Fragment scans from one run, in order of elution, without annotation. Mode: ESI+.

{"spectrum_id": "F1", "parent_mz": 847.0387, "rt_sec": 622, "peaks": [[263.2269, 6], [547.4706, 61], [548.4648, 5], [549.4932, 100], [551.5011, 27], [573.4916, 74], [574.4998, 6], [575.5038, 76], [576.5078, 11], [577.5128, 13], [577.5364, 5], [601.5128, 42], [603.5317, 8], [829.6978, 8], [829.7269, 18]]}

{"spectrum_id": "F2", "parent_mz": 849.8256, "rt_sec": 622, "peaks": [[548.4751, 6], [549.4876, 30], [550.4902, 48], [551.5026, 47], [552.5054, 68], [575.5020, 68], [576.5052, 100], [577.5176, 18], [578.5211, 35], [603.5351, 7], [604.5378, 18], [832.7490, 7]]}

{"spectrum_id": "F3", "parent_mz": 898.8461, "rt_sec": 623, "peaks": [[203.1790, 5], [269.2257, 7], [287.2367, 11], [313.2727, 9], [339.2886, 6], [551.5026, 25], [575.5051, 4], [577.5183, 100], [579.5314, 11], [597.4854, 6], [599.5028, 35], [601.5178, 13], [625.5197, 42], [880.8448, 4], [881.7577, 30]]}

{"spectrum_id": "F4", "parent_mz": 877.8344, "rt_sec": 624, "peaks": [[575.5005, 13], [576.5074, 50], [577.5118, 89], [578.5168, 100], [579.5256, 78], [580.5287, 60], [601.5195, 10], [602.5232, 45], [603.5266, 88], [604.5304, 80], [605.5435, 7], [606.5439, 6], [842.7562, 5], [860.7725, 30]]}

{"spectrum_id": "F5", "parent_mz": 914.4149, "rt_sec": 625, "peaks": [[608.8610, 9], [609.8676, 90], [610.8740, 100], [611.8799, 82], [612.8862, 48], [613.8931, 20], [896.8738, 5]]}

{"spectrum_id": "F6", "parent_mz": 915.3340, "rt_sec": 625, "peaks": [[609.8671, 6], [610.8742, 54], [611.8804, 57], [612.8859, 38], [613.8929, 16], [614.8910, 3], [915.3340, 100]]}

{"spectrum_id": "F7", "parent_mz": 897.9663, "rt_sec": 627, "peaks": [[264.2637, 26], [265.2624, 21], [266.2768, 21], [551.5104, 23], [575.5139, 39], [576.5018, 51], [577.5099, 47], [597.4841, 25], [598.4946, 25], [599.5059, 100], [600.5080, 90], [601.5144, 76], [602.5220, 28], [616.6359, 49], [617.6506, 31], [623.5103, 32], [624.5046, 20], [625.5288, 25], [880.7513, 80], [881.7833, 38], [894.8625, 26], [895.7766, 23]]}

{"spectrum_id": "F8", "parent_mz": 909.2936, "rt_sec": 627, "peaks": [[278.2858, 6], [577.5164, 7], [579.5219, 6], [603.5328, 5], [604.8331, 9], [605.8446, 13], [606.8461, 11], [607.8706, 5], [608.8755, 14], [610.8729, 10], [626.6057, 6], [627.5066, 5], [627.5470, 9], [652.6198, 7], [905.7569, 39], [909.2926, 100]]}

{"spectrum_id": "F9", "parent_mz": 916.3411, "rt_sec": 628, "peaks": [[610.8760, 4], [611.8787, 39], [612.8860, 35], [613.8911, 15], [614.8931, 2], [916.3411, 100]]}

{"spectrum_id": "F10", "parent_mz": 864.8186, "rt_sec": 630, "peaks": [[549.4868, 16], [562.4877, 10], [563.5002, 33], [564.5057, 75], [565.5120, 98], [566.5236, 42], [567.5263, 43], [575.5022, 13], [576.5078, 39], [577.5096, 69], [578.5209, 34], [579.5247, 43], [589.5184, 15], [590.5179, 68], [591.5250, 100], [592.5394, 9], [593.5450, 17], [603.5354, 6], [604.5349, 22], [605.5372, 32], [619.5667, 8], [847.7676, 11]]}

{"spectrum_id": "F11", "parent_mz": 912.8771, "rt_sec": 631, "peaks": [[264.2679, 26], [565.5186, 20], [591.5388, 60], [593.5558, 6], [599.5078, 16], [609.8667, 5], [610.8722, 5], [611.5019, 11], [613.5171, 18], [614.6136, 12], [614.6385, 10], [615.5286, 20], [617.5472, 5], [625.5231, 15], [627.5341, 9], [630.6182, 26], [632.6323, 100], [639.5387, 9], [830.7224, 8], [830.7523, 5], [894.8648, 99], [895.7693, 23]]}

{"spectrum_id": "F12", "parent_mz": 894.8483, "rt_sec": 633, "peaks": [[59.0641, 1], [88.1126, 14], [264.2627, 1], [551.5027, 2], [552.5027, 3], [577.3732, 1], [577.5193, 3], [578.5256, 7], [579.5344, 1], [612.5045, 1], [612.5940, 1], [614.6108, 1], [614.6420, 1], [623.4901, 1], [833.7939, 1], [834.7430, 2], [834.7712, 1], [859.7123, 1], [877.7219, 1], [877.7885, 1], [894.8428, 100]]}

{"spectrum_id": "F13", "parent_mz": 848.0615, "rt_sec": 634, "peaks": [[263.2344, 14], [547.4645, 8], [547.4930, 11], [548.4628, 21], [548.4907, 9], [548.5718, 8], [549.4825, 51], [549.5062, 25], [550.4883, 35], [550.5185, 7], [551.4973, 43], [573.4893, 16], [574.4968, 48], [575.4973, 100], [576.4890, 10], [576.5176, 15], [577.5255, 15], [591.5497, 7], [601.5156, 14], [602.5142, 23], [602.5379, 10], [603.5285, 10]]}

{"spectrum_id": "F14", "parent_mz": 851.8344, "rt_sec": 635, "peaks": [[549.4860, 5], [550.4904, 10], [551.5030, 43], [552.5060, 68], [577.5184, 61], [578.5214, 100], [580.5364, 5], [606.5539, 5]]}

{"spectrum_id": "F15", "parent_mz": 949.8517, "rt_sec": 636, "peaks": [[88.1121, 26], [89.1157, 9], [102.1273, 4], [301.1402, 4], [604.5419, 7], [612.8885, 15], [613.8914, 58], [614.9075, 4], [644.9398, 29], [645.9492, 100], [646.9395, 7]]}

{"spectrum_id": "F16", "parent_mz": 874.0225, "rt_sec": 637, "peaks": [[265.2623, 8], [552.5165, 7], [573.5034, 20], [574.4749, 8], [574.5015, 21], [574.6012, 8], [575.4963, 69], [575.5569, 5], [576.5068, 100], [577.5133, 11], [577.5333, 14], [591.5168, 10], [599.5143, 28], [600.5135, 47], [601.5228, 44], [602.5056, 8], [602.5332, 7], [856.7441, 18], [856.7758, 14], [856.8156, 20], [856.8837, 5], [857.7330, 7]]}

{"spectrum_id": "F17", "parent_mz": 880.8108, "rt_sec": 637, "peaks": [[551.4863, 1], [576.5011, 1], [577.5141, 3], [578.5201, 7], [579.5253, 12], [580.5280, 14], [581.5356, 9], [582.5416, 3], [583.5573, 1], [604.5433, 3], [605.5420, 7], [606.5451, 9], [607.5446, 7], [863.7719, 1], [878.0230, 1], [880.8169, 100]]}

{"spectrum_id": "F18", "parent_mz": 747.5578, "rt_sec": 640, "peaks": [[161.1333, 2], [184.0780, 1], [287.2722, 1], [319.1936, 22], [369.3503, 23], [379.2180, 9], [729.7178, 1], [747.5609, 100]]}

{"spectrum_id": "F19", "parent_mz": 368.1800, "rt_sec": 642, "peaks": [[88.1125, 100], [89.1166, 34], [102.0942, 6], [102.1329, 8], [133.1026, 6], [159.1184, 10], [160.1204, 10], [199.9653, 4], [213.1571, 4], [215.1767, 4], [284.2434, 5], [323.3177, 5]]}

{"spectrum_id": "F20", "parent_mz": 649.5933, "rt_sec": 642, "peaks": [[81.0710, 1], [149.1324, 1], [205.1964, 1], [207.2054, 1], [243.2085, 1], [273.2658, 1], [287.2737, 1], [301.2905, 1], [315.3078, 1], [333.2785, 1], [341.3131, 1], [347.2960, 2], [355.3418, 1], [361.3106, 13], [369.3529, 14], [373.3124, 8], [387.3181, 1], [401.3488, 1], [441.3708, 2], [455.3997, 1], [523.4453, 1], [649.5929, 100]]}

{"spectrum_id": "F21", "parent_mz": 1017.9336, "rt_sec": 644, "peaks": [[369.3515, 36], [647.5756, 1], [737.6907, 2], [883.7571, 2], [935.7928, 1], [957.7120, 2], [959.8074, 2], [1017.9380, 100]]}

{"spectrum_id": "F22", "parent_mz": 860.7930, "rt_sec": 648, "peaks": [[537.5167, 6], [559.5115, 4], [561.5272, 42], [563.5352, 100], [565.5499, 19], [573.4801, 14], [575.4840, 8], [575.5056, 14], [577.5040, 6], [577.5506, 8], [578.4957, 8], [587.5305, 90], [589.5342, 12], [589.5723, 18], [601.5154, 38], [603.5150, 7], [603.5311, 7], [759.5706, 5], [843.7656, 37]]}

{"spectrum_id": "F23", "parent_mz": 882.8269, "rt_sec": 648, "peaks": [[551.5021, 1], [552.5051, 3], [553.5127, 3], [577.5150, 1], [578.5261, 3], [579.5266, 9], [580.5287, 14], [581.5319, 15], [582.5435, 9], [583.5450, 5], [605.5478, 1], [606.5497, 2], [607.5598, 8], [608.5588, 14], [609.5631, 14], [865.7975, 1], [882.8301, 100]]}

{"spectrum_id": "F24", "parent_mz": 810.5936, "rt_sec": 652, "peaks": [[184.0740, 10], [369.3589, 4], [537.5220, 100], [551.5006, 9], [565.5641, 4], [750.5766, 12], [793.7780, 6], [810.5991, 74]]}

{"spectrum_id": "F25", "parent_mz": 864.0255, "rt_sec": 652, "peaks": [[563.4946, 5], [563.5380, 47], [564.5430, 98], [566.5229, 5], [576.5001, 5], [577.5099, 10], [577.5327, 6], [578.5245, 31], [589.5558, 47], [590.5621, 100], [604.5530, 8], [846.7770, 7], [846.8047, 18], [846.8331, 5]]}

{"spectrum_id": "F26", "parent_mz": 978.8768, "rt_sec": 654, "peaks": [[102.1271, 37], [267.2627, 23], [577.5215, 38], [599.5141, 17], [605.5469, 100], [677.5709, 100], [677.6019, 90], [679.5649, 82], [679.5956, 38], [679.6216, 30], [681.5747, 38], [681.6188, 23], [705.6387, 19], [752.7272, 14], [872.8297, 16], [918.7553, 27], [918.9393, 21], [925.7591, 27], [935.7772, 36], [960.7811, 16], [961.8036, 67], [961.8217, 24]]}

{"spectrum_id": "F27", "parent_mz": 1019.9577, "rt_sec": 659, "peaks": [[369.3519, 31], [737.6791, 2], [737.7024, 1], [912.8045, 4], [937.8173, 27], [1019.9499, 100]]}

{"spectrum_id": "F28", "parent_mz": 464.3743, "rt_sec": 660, "peaks": [[74.0988, 100], [88.1136, 15], [223.0755, 7], [429.0865, 11], [447.1161, 10]]}

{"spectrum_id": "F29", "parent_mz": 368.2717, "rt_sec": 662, "peaks": [[88.1127, 100], [89.1158, 42], [90.1198, 5], [351.2477, 5], [368.2749, 59]]}

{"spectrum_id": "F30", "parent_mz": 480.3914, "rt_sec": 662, "peaks": [[88.1131, 75], [89.1163, 30], [90.1154, 4], [167.9939, 20], [462.2516, 30], [463.3970, 11], [480.3936, 100]]}

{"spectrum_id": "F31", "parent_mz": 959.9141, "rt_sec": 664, "peaks": [[576.5086, 6], [601.5203, 54], [602.5226, 86], [603.5386, 6], [604.5380, 10], [658.5861, 6], [659.5989, 48], [660.6018, 100], [661.6141, 44], [662.6172, 94], [686.6142, 7], [942.8583, 24]]}

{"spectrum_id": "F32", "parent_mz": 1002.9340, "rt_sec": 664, "peaks": [[59.0645, 1], [88.1122, 5], [603.5498, 1], [900.7788, 1], [900.8298, 1], [901.7823, 2], [901.8226, 8], [984.9647, 2], [984.9996, 2], [985.0350, 1], [986.0852, 1], [1002.9288, 100]]}

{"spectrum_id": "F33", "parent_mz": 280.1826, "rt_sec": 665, "peaks": [[121.0280, 5], [122.0312, 4], [149.0230, 99], [150.0262, 100], [205.0848, 6], [206.0889, 15]]}

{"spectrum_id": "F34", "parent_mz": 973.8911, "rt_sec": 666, "peaks": [[575.5086, 1], [576.4989, 1], [576.5209, 1], [589.5179, 1], [601.5119, 1], [602.5201, 1], [603.5396, 5], [604.5385, 8], [669.5709, 1], [672.6077, 2], [673.6154, 7], [674.6179, 12], [675.6661, 1], [676.6341, 2], [699.6237, 1], [700.6153, 1], [700.6376, 1], [956.8573, 1], [956.9000, 1], [973.8957, 100]]}

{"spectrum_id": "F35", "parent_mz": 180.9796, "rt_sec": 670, "peaks": [[61.0670, 28], [63.9301, 7], [85.0306, 5], [98.9041, 24], [98.9776, 100], [99.0466, 8], [105.9532, 8], [117.0540, 15], [121.0331, 12], [121.1238, 41], [122.9811, 22], [123.0822, 20], [139.9228, 6], [139.9698, 27], [139.9976, 31], [140.0092, 19], [150.9884, 7], [164.1403, 7], [180.9803, 15]]}

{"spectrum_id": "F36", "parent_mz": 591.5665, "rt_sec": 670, "peaks": [[71.0850, 1], [85.1035, 2], [111.1177, 1], [402.9354, 1], [468.3339, 1], [574.3873, 2], [574.4003, 5], [591.5682, 100]]}

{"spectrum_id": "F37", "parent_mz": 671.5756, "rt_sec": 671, "peaks": [[303.2268, 3], [369.3530, 11], [370.3542, 19], [671.5738, 100]]}

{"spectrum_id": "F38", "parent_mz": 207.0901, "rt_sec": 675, "peaks": [[65.9252, 20], [80.9472, 27], [124.9414, 24], [151.0311, 45], [165.9633, 100], [172.1023, 8], [179.1338, 12]]}

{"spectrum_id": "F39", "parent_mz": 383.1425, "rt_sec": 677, "peaks": [[301.1412, 100], [383.1434, 11]]}

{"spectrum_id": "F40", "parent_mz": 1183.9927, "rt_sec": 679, "peaks": [[429.3714, 27], [445.3667, 19], [503.4152, 2], [602.5285, 2], [883.7712, 2], [884.7528, 2], [884.7831, 3], [886.7825, 1], [991.8549, 1], [1125.9442, 2], [1167.0538, 3], [1184.0048, 100]]}

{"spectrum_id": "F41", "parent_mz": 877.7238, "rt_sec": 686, "peaks": [[576.5052, 3], [577.5201, 23], [578.5219, 43], [603.5356, 16], [604.5352, 29], [860.7516, 2], [877.7234, 100]]}

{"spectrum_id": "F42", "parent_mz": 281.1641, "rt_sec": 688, "peaks": [[122.0314, 4], [149.0231, 61], [150.0263, 79], [151.0283, 100], [206.0898, 8], [207.0916, 18], [281.1655, 21]]}

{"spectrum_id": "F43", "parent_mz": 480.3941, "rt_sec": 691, "peaks": [[88.1129, 61], [89.1162, 25], [167.9920, 16], [445.3744, 3], [462.2489, 9], [480.3968, 100]]}

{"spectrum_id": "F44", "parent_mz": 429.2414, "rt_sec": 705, "peaks": [[137.0954, 5], [149.0937, 6], [163.1105, 14], [165.0902, 75], [175.1128, 4], [177.0878, 10], [187.1147, 3], [191.1058, 8], [201.1227, 4], [205.1224, 12], [219.1339, 8], [233.1539, 8], [289.2103, 6], [303.2340, 4], [324.9668, 4], [368.9616, 4], [371.1679, 6], [383.3343, 4], [401.3462, 12], [411.3535, 8], [429.2383, 100]]}

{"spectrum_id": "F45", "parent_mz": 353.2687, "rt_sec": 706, "peaks": [[74.0967, 100], [75.1002, 31], [232.9130, 5], [248.9773, 17], [285.1693, 4], [292.9715, 5]]}

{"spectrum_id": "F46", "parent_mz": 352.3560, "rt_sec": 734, "peaks": [[74.0977, 100], [352.3571, 91]]}

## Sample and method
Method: reversed-phase LC-MS QTOF positive mode
Run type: pooled QC
Project: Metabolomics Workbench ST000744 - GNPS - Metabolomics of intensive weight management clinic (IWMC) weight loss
